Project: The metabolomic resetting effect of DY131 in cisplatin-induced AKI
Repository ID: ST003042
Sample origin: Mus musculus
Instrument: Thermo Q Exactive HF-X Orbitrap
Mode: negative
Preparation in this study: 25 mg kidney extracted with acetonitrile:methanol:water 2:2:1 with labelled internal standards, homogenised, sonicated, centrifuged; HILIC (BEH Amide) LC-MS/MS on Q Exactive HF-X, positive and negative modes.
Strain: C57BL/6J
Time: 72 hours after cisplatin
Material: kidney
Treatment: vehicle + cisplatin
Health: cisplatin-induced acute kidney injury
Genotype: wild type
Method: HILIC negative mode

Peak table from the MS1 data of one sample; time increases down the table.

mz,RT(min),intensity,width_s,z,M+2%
271.227,3.78,1.0e5,4,-,-
183.076,3.78,5.0e4,11,-,-
191.979,3.78,3.4e4,11,-,-
202.107,3.80,2.3e5,4,-,-
189.112,3.80,1.1e5,4,-,-
132.867,3.80,6.9e4,8,-,-
203.049,3.81,6.6e4,8,-,-
218.006,3.81,5.5e4,9,-,-
297.153,3.83,2.7e4,6,-,-
107.035,3.83,2.6e4,6,-,-
300.066,3.83,2.2e4,6,-,-
240.036,3.83,2.2e4,8,-,-
197.042,3.84,8.8e4,4,-,-
80.964,3.84,3.0e4,6,-,-
228.993,3.84,3.0e4,7,-,-
248.095,3.86,1.5e5,4,-,-
156.990,3.86,1.3e5,13,-,-
146.965,3.86,1.1e5,6,-,-
254.015,3.86,9.3e4,10,-,-
246.153,3.87,2.0e5,4,-,-
119.975,3.87,1.6e5,12,-,-
134.893,3.87,4.2e4,4,-,-
127.896,3.87,3.3e4,10,-,-
273.127,3.89,1.5e5,6,-,-
160.006,3.89,1.4e5,4,-,-
584.393,3.89,1.2e5,3,-,-
223.081,3.89,6.8e4,5,-,-
214.021,3.90,2.1e5,4,-,-
74.024,3.90,1.9e5,5,-,-
205.064,3.90,5.7e4,7,-,-
210.016,3.92,2.9e5,9,-,-
108.019,3.92,2.1e5,6,-,-
138.019,3.92,1.6e5,143,-,-
157.122,3.92,1.3e5,83,-,-
186.113,3.94,2.2e5,5,-,-
126.030,3.94,1.0e5,5,-,-
199.071,3.94,6.2e4,5,-,-
803.234,3.95,2.9e5,4,1,-
303.049,3.95,2.7e5,5,-,-
114.018,3.95,1.3e5,47,-,-
